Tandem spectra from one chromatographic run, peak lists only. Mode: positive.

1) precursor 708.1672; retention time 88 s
peakList:
  - [447.1695, 999]
  - [610.1999, 236]
  - [147.1127, 196]
  - [272.1241, 172]
  - [448.1723, 127]
  - [130.0862, 92]
  - [370.1219, 69]
  - [576.2124, 64]
  - [413.1805, 33]
  - [342.1274, 32]

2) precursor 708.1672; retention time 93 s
peakList:
  - [447.1696, 999]
  - [610.2001, 211]
  - [147.1127, 195]
  - [272.1240, 176]
  - [448.1726, 138]
  - [130.0862, 102]
  - [370.1221, 84]
  - [576.2125, 60]
  - [611.2039, 38]
  - [413.1819, 35]

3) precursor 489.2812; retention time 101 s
peakList:
  - [159.1128, 999]
  - [373.1869, 138]
  - [345.1920, 127]
  - [404.2294, 64]
  - [160.1161, 41]
  - [291.1703, 32]

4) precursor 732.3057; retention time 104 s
peakList:
  - [574.2355, 999]
  - [326.1710, 531]
  - [183.1492, 443]
  - [441.1977, 336]
  - [211.1441, 325]
  - [575.2390, 152]
  - [238.1185, 136]
  - [556.2241, 107]
  - [429.1443, 97]
  - [376.1013, 88]

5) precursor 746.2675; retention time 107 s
peakList:
  - [374.0881, 999]
  - [542.1931, 859]
  - [746.2672, 658]
  - [560.1671, 290]
  - [444.1087, 154]
  - [543.1968, 151]
  - [215.1386, 146]
  - [388.1033, 125]
  - [507.1432, 116]
  - [487.1352, 113]

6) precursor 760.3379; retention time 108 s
peakList:
  - [403.1822, 999]
  - [227.1026, 806]
  - [284.1240, 297]
  - [385.1716, 294]
  - [199.1075, 237]
  - [342.1293, 162]
  - [270.1083, 127]
  - [225.1236, 108]
  - [340.1502, 108]
  - [213.0870, 95]

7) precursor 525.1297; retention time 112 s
peakList:
  - [427.1533, 999]
  - [428.1563, 138]
  - [409.1427, 109]
  - [227.0372, 43]
  - [184.0968, 40]
  - [325.0853, 34]

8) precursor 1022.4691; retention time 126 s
peakList:
  - [536.2713, 999]
  - [1022.4670, 519]
  - [390.1660, 201]
  - [1004.4572, 157]
  - [261.1233, 128]
  - [276.1551, 123]
  - [537.2736, 114]
  - [233.1283, 111]
  - [651.2978, 109]
  - [258.1446, 104]

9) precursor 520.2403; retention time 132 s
peakList:
  - [159.1128, 999]
  - [373.1868, 173]
  - [345.1919, 117]
  - [520.2392, 83]
  - [160.1160, 41]
  - [114.0550, 31]

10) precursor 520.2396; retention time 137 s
peakList:
  - [159.1127, 999]
  - [373.1868, 140]
  - [345.1919, 117]
  - [520.2395, 70]
  - [160.1160, 48]
  - [114.0549, 30]

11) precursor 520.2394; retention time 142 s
peakList:
  - [159.1128, 999]
  - [373.1870, 139]
  - [345.1919, 119]
  - [520.2399, 75]
  - [160.1160, 43]

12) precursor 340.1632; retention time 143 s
peakList:
  - [340.1631, 999]
  - [181.0971, 386]
  - [209.0920, 351]
  - [132.1019, 336]
  - [167.1542, 31]
  - [229.1546, 30]
  - [223.1439, 29]
  - [209.1283, 26]
  - [159.1128, 25]
  - [210.0956, 21]

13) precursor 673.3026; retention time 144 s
peakList:
  - [213.0869, 999]
  - [445.1926, 722]
  - [312.1552, 557]
  - [233.1131, 145]
  - [427.1823, 134]
  - [284.1602, 134]
  - [201.1231, 122]
  - [185.0919, 81]
  - [229.1183, 80]
  - [215.1025, 75]

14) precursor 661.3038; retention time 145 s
peakList:
  - [229.1183, 999]
  - [201.1233, 614]
  - [286.1395, 263]
  - [148.0604, 224]
  - [263.0874, 219]
  - [376.1865, 216]
  - [279.1339, 132]
  - [433.1924, 115]
  - [320.1084, 111]
  - [342.2024, 108]

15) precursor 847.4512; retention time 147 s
peakList:
  - [570.2880, 999]
  - [499.2506, 588]
  - [481.2404, 574]
  - [683.3718, 536]
  - [552.2773, 464]
  - [370.1719, 453]
  - [341.1818, 427]
  - [483.2560, 393]
  - [299.1348, 362]
  - [414.2346, 357]

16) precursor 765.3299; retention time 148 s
peakList:
  - [279.1338, 999]
  - [225.1231, 170]
  - [197.1283, 156]
  - [245.0766, 151]
  - [215.1389, 141]
  - [394.1607, 125]
  - [280.1374, 81]
  - [213.0869, 73]
  - [354.1655, 73]
  - [102.0549, 72]

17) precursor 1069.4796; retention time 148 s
peakList:
  - [725.3460, 999]
  - [345.1403, 546]
  - [458.2241, 367]
  - [383.1923, 365]
  - [284.1239, 360]
  - [612.2621, 352]
  - [496.2765, 225]
  - [726.3474, 129]
  - [355.1974, 127]
  - [155.0814, 106]

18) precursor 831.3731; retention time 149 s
peakList:
  - [427.1821, 999]
  - [213.0869, 965]
  - [603.2618, 662]
  - [312.1552, 582]
  - [585.2513, 242]
  - [284.1603, 216]
  - [604.2648, 130]
  - [229.1183, 126]
  - [484.2038, 115]
  - [441.1975, 112]

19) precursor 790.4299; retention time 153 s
peakList:
  - [570.2879, 999]
  - [499.2508, 669]
  - [481.2404, 606]
  - [341.1818, 563]
  - [552.2769, 557]
  - [230.1134, 528]
  - [410.2031, 410]
  - [370.1720, 400]
  - [683.3720, 391]
  - [299.1347, 389]

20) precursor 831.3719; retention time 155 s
peakList:
  - [673.3038, 999]
  - [441.1977, 485]
  - [326.1707, 475]
  - [556.2247, 441]
  - [427.1822, 413]
  - [213.0868, 400]
  - [137.0457, 355]
  - [603.2621, 291]
  - [183.1492, 262]
  - [211.1440, 232]

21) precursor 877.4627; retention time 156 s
peakList:
  - [639.3098, 999]
  - [410.2037, 750]
  - [568.2723, 722]
  - [657.3196, 692]
  - [270.1448, 572]
  - [230.1134, 565]
  - [428.2135, 512]
  - [299.1349, 511]
  - [370.1719, 503]
  - [586.2834, 501]

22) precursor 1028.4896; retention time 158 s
peakList:
  - [1028.4886, 999]
  - [768.3517, 394]
  - [129.1021, 392]
  - [186.1236, 357]
  - [897.3943, 298]
  - [244.0926, 244]
  - [750.3409, 242]
  - [325.1504, 237]
  - [575.3032, 231]
  - [454.1932, 209]

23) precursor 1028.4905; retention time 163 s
peakList:
  - [1028.4893, 999]
  - [768.3518, 420]
  - [186.1236, 358]
  - [129.1022, 336]
  - [897.3934, 281]
  - [750.3411, 267]
  - [454.1925, 260]
  - [575.3027, 242]
  - [244.0926, 225]
  - [187.0713, 219]

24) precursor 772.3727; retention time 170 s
peakList:
  - [445.1927, 999]
  - [213.0868, 928]
  - [312.1551, 660]
  - [215.1026, 195]
  - [233.1131, 182]
  - [446.1959, 126]
  - [427.1823, 124]
  - [526.2507, 119]
  - [558.2770, 108]
  - [326.1709, 101]

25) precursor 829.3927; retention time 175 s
peakList:
  - [445.1927, 999]
  - [213.0869, 677]
  - [272.1239, 643]
  - [312.1552, 490]
  - [233.1131, 142]
  - [157.0972, 126]
  - [357.2130, 112]
  - [446.1961, 98]
  - [427.1823, 92]
  - [129.1021, 82]

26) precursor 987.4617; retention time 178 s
peakList:
  - [603.2619, 999]
  - [427.1823, 928]
  - [272.1239, 699]
  - [213.0869, 545]
  - [312.1553, 462]
  - [585.2521, 296]
  - [357.2129, 166]
  - [157.0969, 157]
  - [583.2729, 151]
  - [385.2078, 150]

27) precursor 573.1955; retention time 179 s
peakList:
  - [327.0951, 999]
  - [227.0791, 208]
  - [328.0983, 124]
  - [181.0734, 46]

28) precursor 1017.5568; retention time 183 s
peakList:
  - [570.2877, 999]
  - [754.4091, 609]
  - [683.3719, 585]
  - [396.2240, 455]
  - [481.2405, 449]
  - [483.2558, 442]
  - [499.2510, 428]
  - [552.2767, 427]
  - [370.1721, 427]
  - [811.4304, 363]

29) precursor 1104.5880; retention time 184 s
peakList:
  - [639.3093, 999]
  - [657.3192, 736]
  - [370.1722, 661]
  - [568.2726, 643]
  - [770.4032, 619]
  - [752.3927, 602]
  - [410.2031, 553]
  - [483.2558, 524]
  - [396.2241, 516]
  - [841.4409, 499]

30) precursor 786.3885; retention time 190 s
peakList:
  - [213.0869, 999]
  - [459.2083, 813]
  - [312.1553, 781]
  - [247.1287, 316]
  - [215.1028, 175]
  - [526.2506, 155]
  - [284.1605, 138]
  - [328.1869, 106]
  - [326.1709, 103]
  - [381.1768, 103]

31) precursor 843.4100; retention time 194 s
peakList:
  - [459.2083, 999]
  - [213.0869, 756]
  - [272.1240, 722]
  - [312.1552, 676]
  - [247.1287, 334]
  - [357.2130, 146]
  - [157.0971, 130]
  - [583.2719, 112]
  - [129.1021, 110]
  - [460.2118, 109]

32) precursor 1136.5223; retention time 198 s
peakList:
  - [825.4348, 999]
  - [397.2080, 676]
  - [284.1241, 614]
  - [496.2764, 413]
  - [369.2134, 314]
  - [923.4078, 221]
  - [826.4361, 205]
  - [468.2805, 178]
  - [625.3188, 162]
  - [709.3893, 137]

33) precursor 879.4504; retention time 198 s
peakList:
  - [879.4491, 999]
  - [360.1917, 228]
  - [862.4230, 88]
  - [263.1388, 83]
  - [416.2178, 67]
  - [627.3029, 51]
  - [820.4120, 42]
  - [668.3655, 40]
  - [403.1860, 39]
  - [194.1174, 27]

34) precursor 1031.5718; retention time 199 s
peakList:
  - [570.2879, 999]
  - [683.3719, 664]
  - [754.4085, 652]
  - [483.2560, 515]
  - [481.2404, 478]
  - [552.2770, 473]
  - [396.2238, 460]
  - [499.2508, 459]
  - [370.1718, 451]
  - [811.4297, 449]

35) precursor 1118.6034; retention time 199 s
peakList:
  - [639.3091, 999]
  - [752.3931, 664]
  - [657.3195, 643]
  - [841.4396, 633]
  - [483.2559, 619]
  - [410.2031, 609]
  - [370.1719, 596]
  - [396.2239, 583]
  - [568.2725, 548]
  - [770.4028, 492]

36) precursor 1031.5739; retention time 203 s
peakList:
  - [570.2881, 999]
  - [754.4095, 754]
  - [683.3724, 649]
  - [811.4310, 557]
  - [483.2559, 496]
  - [370.1721, 479]
  - [552.2776, 476]
  - [396.2238, 435]
  - [481.2405, 422]
  - [499.2513, 391]

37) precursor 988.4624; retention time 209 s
peakList:
  - [385.1353, 999]
  - [498.2195, 464]
  - [270.1084, 326]
  - [215.1391, 302]
  - [367.1248, 187]
  - [470.2247, 183]
  - [712.3517, 155]
  - [774.3312, 142]
  - [339.1297, 128]
  - [402.1621, 106]

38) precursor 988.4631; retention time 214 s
peakList:
  - [385.1353, 999]
  - [498.2195, 489]
  - [270.1084, 326]
  - [215.1390, 320]
  - [712.3511, 209]
  - [367.1246, 196]
  - [470.2249, 181]
  - [774.3298, 154]
  - [339.1297, 146]
  - [746.3361, 102]

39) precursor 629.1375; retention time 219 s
peakList:
  - [417.1080, 999]
  - [318.1124, 823]
  - [314.0811, 536]
  - [418.1125, 223]
  - [376.0638, 191]
  - [345.0993, 185]
  - [344.0916, 159]
  - [133.0859, 145]
  - [348.0688, 123]
  - [177.0328, 117]

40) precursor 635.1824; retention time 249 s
peakList:
  - [537.2052, 999]
  - [259.1111, 361]
  - [538.2084, 188]
  - [291.0472, 167]
  - [357.0878, 138]
  - [309.0578, 130]
  - [260.1189, 126]
  - [261.1267, 101]
  - [184.0968, 63]
  - [245.0954, 59]

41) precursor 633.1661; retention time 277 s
peakList:
  - [535.1895, 999]
  - [536.1924, 199]
  - [335.0735, 124]
  - [433.1214, 110]
  - [307.0421, 93]
  - [184.0967, 93]
  - [507.1945, 75]
  - [352.1000, 52]
  - [274.0621, 36]

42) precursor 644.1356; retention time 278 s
peakList:
  - [318.1123, 999]
  - [345.0994, 288]
  - [192.0324, 263]
  - [417.1079, 260]
  - [317.1044, 205]
  - [314.0811, 194]
  - [376.0637, 148]
  - [348.0688, 112]
  - [319.1157, 102]
  - [418.1134, 57]

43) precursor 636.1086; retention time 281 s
peakList:
  - [340.0942, 999]
  - [537.1914, 142]
  - [341.0977, 125]
  - [367.0809, 64]
  - [538.1906, 64]
  - [442.1135, 52]
  - [441.1063, 44]

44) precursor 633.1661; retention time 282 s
peakList:
  - [535.1893, 999]
  - [536.1923, 215]
  - [335.0733, 118]
  - [433.1213, 100]
  - [184.0967, 79]
  - [307.0420, 72]
  - [507.1944, 65]
  - [352.0999, 56]
  - [183.0415, 36]
  - [274.0622, 31]

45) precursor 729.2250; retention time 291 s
peakList:
  - [318.1123, 999]
  - [417.1079, 845]
  - [149.0743, 247]
  - [292.0908, 156]
  - [418.1120, 130]
  - [345.0992, 126]
  - [314.0809, 124]
  - [376.0632, 119]
  - [147.0586, 110]
  - [319.1156, 105]

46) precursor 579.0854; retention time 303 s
peakList:
  - [341.1020, 999]
  - [340.0942, 373]
  - [217.9915, 163]
  - [342.1056, 137]
  - [326.0783, 133]
  - [318.1125, 63]
  - [372.0663, 33]

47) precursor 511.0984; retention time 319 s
peakList:
  - [317.1044, 999]
  - [348.0687, 364]
  - [318.1077, 130]
  - [316.0965, 60]
  - [349.0719, 51]

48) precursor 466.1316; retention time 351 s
peakList:
  - [393.0861, 999]
  - [158.0811, 607]
  - [112.0756, 204]
  - [337.0234, 161]
  - [275.0700, 124]
  - [449.1483, 111]
  - [307.0422, 102]
  - [394.0893, 86]
  - [317.1042, 84]
  - [335.0735, 68]

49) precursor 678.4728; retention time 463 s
peakList:
  - [537.4873, 999]
  - [133.0858, 713]
  - [291.2316, 380]
  - [538.4911, 219]
  - [247.2055, 196]
  - [177.1120, 146]
  - [165.0909, 107]
  - [121.0647, 104]
  - [147.0803, 78]
  - [123.0804, 70]

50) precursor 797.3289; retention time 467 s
peakList:
  - [459.0721, 999]
  - [413.0666, 725]
  - [537.4872, 328]
  - [797.3288, 309]
  - [441.0612, 140]
  - [460.0753, 114]
  - [414.0700, 84]
  - [445.0565, 76]
  - [399.0510, 49]
  - [415.0814, 44]

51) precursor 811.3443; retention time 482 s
peakList:
  - [445.0566, 999]
  - [399.0511, 588]
  - [811.3450, 236]
  - [427.0460, 118]
  - [446.0595, 107]
  - [400.0540, 58]
  - [367.2951, 37]

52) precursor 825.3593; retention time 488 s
peakList:
  - [459.0721, 999]
  - [413.0667, 610]
  - [825.3598, 237]
  - [441.0618, 126]
  - [460.0748, 120]
  - [414.0697, 73]
  - [565.5190, 61]
  - [564.5065, 41]
  - [415.0819, 34]

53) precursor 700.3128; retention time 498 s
peakList:
  - [659.2870, 999]
  - [660.2902, 240]
  - [700.3135, 195]

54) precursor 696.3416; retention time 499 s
peakList:
  - [581.2429, 999]
  - [637.3054, 310]
  - [525.1799, 275]
  - [582.2462, 163]
  - [638.3087, 76]
  - [526.1835, 41]
  - [393.0860, 37]

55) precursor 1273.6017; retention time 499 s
peakList:
  - [581.2428, 999]
  - [637.3056, 331]
  - [525.1799, 259]
  - [582.2449, 64]
  - [638.3085, 35]

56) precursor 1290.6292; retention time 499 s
peakList:
  - [637.3047, 999]
  - [581.2429, 844]
  - [638.3096, 126]
  - [123.0416, 85]
  - [1047.9352, 80]
  - [1252.3923, 79]
  - [848.3433, 78]
  - [1047.3357, 73]
  - [354.6780, 73]
  - [596.2880, 70]

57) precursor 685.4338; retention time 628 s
peakList:
  - [685.4358, 999]
  - [123.0416, 107]
  - [181.0832, 90]
  - [313.8379, 82]
  - [313.8065, 80]
  - [313.8213, 78]
  - [209.0779, 73]
  - [313.8741, 72]
  - [313.8556, 70]
  - [137.0569, 56]

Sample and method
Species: Streptomyces sp.
Instrument: Q Exactive
Extract: methanol
Time: 14 days
Material: culture extract
Medium: ISP-2 agar
Method: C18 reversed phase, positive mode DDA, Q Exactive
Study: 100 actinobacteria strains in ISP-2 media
